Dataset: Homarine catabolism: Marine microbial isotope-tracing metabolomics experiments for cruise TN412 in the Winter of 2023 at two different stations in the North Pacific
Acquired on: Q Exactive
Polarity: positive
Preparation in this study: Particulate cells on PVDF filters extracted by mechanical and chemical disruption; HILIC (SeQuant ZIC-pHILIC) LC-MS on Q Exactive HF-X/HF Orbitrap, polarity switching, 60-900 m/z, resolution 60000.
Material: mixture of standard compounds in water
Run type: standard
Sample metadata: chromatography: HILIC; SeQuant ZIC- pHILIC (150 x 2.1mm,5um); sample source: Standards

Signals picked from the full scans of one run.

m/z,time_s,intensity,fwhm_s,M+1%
104.107,763,2.7e4,22,-
60.058,764,5.3e4,11,-
228.037,764,5.2e4,13,-
185.070,764,3.9e4,7,-
228.100,764,2.6e4,8,-
167.107,764,2.5e4,21,-
265.080,765,1.1e5,13,20
98.985,765,5.9e4,14,-
102.128,765,3.3e4,32,-
340.083,765,3.1e4,54,-
226.180,765,2.6e4,19,-
286.028,766,5.6e4,10,-
264.046,766,4.3e4,14,-
257.267,766,3.7e4,59,-
242.064,766,3.3e4,18,-
206.055,767,2.4e5,11,8
262.051,767,1.2e5,11,-
101.026,767,8.2e4,47,-
227.018,767,3.7e4,40,-
134.027,767,3.6e4,11,-
250.094,768,9.0e4,13,-
125.000,768,6.4e4,14,-
270.066,768,5.2e4,11,-
185.071,768,4.3e4,6,-
354.040,768,3.8e4,9,-
73.533,768,3.4e4,13,-
291.032,768,3.1e4,8,-
320.079,768,2.7e4,14,-
241.004,768,2.7e4,62,-
291.044,769,1.3e5,11,-
88.040,769,8.6e4,6,-
219.023,769,8.3e4,10,-
88.022,769,5.9e4,7,-
313.026,769,4.7e4,9,-
116.035,769,3.8e4,10,-
90.038,769,3.2e4,17,-
122.970,769,3.1e4,40,-
136.043,769,1.5e5,12,-
298.097,769,7.9e4,17,-
178.009,769,5.7e4,10,-
332.058,769,5.3e4,16,-
197.041,770,6.8e4,10,-
271.058,770,6.7e4,10,-
217.989,770,5.7e4,10,-
443.135,770,4.7e4,14,-
213.018,770,2.5e4,6,-
88.040,771,6.6e4,5,-
277.013,771,3.9e4,8,-
74.024,771,3.0e4,13,-
183.161,771,2.7e4,91,-
118.035,773,4.4e4,4,-
135.048,773,3.3e4,11,-
275.091,773,3.3e4,60,-
353.936,774,3.6e4,32,-
385.129,774,2.6e4,17,-
114.956,775,4.4e4,24,-
155.982,776,1.6e5,93,-
95.050,776,1.3e5,18,-
60.058,776,5.6e4,15,-
112.051,776,3.2e4,7,-
171.960,776,2.6e4,59,-
196.974,776,2.5e4,14,-
222.953,777,5.3e4,20,-
231.983,777,5.1e4,28,-
239.985,777,5.0e4,39,-
204.942,777,4.1e4,27,-
239.964,777,2.9e4,36,-
345.916,777,2.8e4,14,-
220.920,778,1.1e5,44,-
94.546,778,6.1e4,24,-
123.007,778,4.8e4,136,-
238.988,778,4.7e4,12,-
240.022,778,3.2e4,44,-
132.966,778,2.8e4,29,-
237.954,778,2.5e4,11,-
143.049,779,1.9e5,95,-
197.009,779,1.5e5,49,-
284.988,779,2.8e4,6,-
253.965,780,3.5e4,17,-
303.959,780,3.4e4,17,-
190.957,780,2.7e4,51,-
246.932,780,2.6e4,32,-
239.022,781,6.4e4,25,-
118.035,781,6.0e4,9,-
295.101,781,4.3e4,10,-
173.993,781,4.3e4,15,-
302.925,781,3.7e4,12,-
212.938,781,3.5e4,16,-
238.951,781,2.8e4,19,-
158.015,782,8.5e4,47,-
130.933,782,3.9e4,30,-
336.115,782,2.8e4,13,-
88.076,782,2.7e5,96,-
60.058,782,5.8e4,26,-
236.953,782,5.7e4,20,-
62.982,782,5.6e4,9,-
237.987,783,1.1e5,41,-
140.004,783,8.7e4,57,-
210.123,783,8.7e4,21,-
195.975,783,8.5e4,81,-
